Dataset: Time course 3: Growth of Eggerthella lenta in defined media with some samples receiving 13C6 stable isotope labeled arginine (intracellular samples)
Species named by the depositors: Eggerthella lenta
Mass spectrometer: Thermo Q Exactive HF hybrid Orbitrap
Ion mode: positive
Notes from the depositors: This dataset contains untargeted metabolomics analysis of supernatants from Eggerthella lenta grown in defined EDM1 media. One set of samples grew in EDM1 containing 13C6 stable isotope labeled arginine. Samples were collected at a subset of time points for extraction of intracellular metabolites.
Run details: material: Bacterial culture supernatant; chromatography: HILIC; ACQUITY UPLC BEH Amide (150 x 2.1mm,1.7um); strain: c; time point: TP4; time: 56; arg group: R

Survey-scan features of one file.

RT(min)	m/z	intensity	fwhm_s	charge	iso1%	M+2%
0.03	214.0898	1.7e5	2	-	-	-
0.03	124.0871	9.0e4	2	-	-	-
0.03	123.0792	3.6e4	2	-	-	-
0.10	214.0898	5.1e4	2	-	-	-
0.16	123.0792	5.5e4	1	-	-	-
1.05	272.2586	5.8e5	2	-	-	-
1.05	112.9559	5.6e5	8	-	-	-
1.05	96.9720	4.9e5	3	-	-	-
1.05	96.9610	4.8e5	8	-	-	-
1.05	366.7985	4.4e5	3	-	-	-
1.05	98.9693	4.3e5	8	-	-	-
1.05	288.1812	4.2e5	3	-	-	-
1.05	248.8628	3.7e5	3	-	-	-
1.05	88.9321	3.4e5	13	-	-	-
1.05	536.7279	3.2e5	3	-	-	-
1.05	126.9676	3.0e5	4	-	-	-
1.05	117.9798	3.0e5	6	-	-	-
1.05	314.0147	2.8e5	4	-	-	-
1.05	278.1964	5.9e5	2	-	-	-
1.05	142.9913	5.3e5	19	-	-	-
1.05	188.9790	4.8e5	18	-	-	-
1.05	145.9794	4.7e5	5	-	-	-
1.05	107.0704	4.7e5	2	-	-	-
1.05	180.1596	4.5e5	3	-	-	-
1.05	138.0915	4.0e5	8	-	-	-
1.05	293.1091	3.7e5	2	-	-	-
1.05	182.9752	3.6e5	3	-	-	-
1.05	405.8243	3.5e5	7	-	-	-
1.05	144.9876	3.5e5	8	-	-	-
1.05	141.9675	3.4e5	3	-	-	-
1.05	115.9642	2.9e5	4	-	-	-
1.05	95.0492	2.8e5	10	-	-	-
1.05	118.9429	1.6e5	3	-	-	-
1.07	135.0806	5.6e5	2	-	-	-
1.07	453.1677	5.5e5	2	-	-	-
1.07	108.0578	5.5e5	2	-	-	-
1.07	370.3320	5.4e5	3	-	-	-
1.07	144.9755	4.2e5	7	-	-	-
1.07	107.0856	3.8e5	2	-	-	-
1.07	124.0870	3.8e5	4	-	-	-
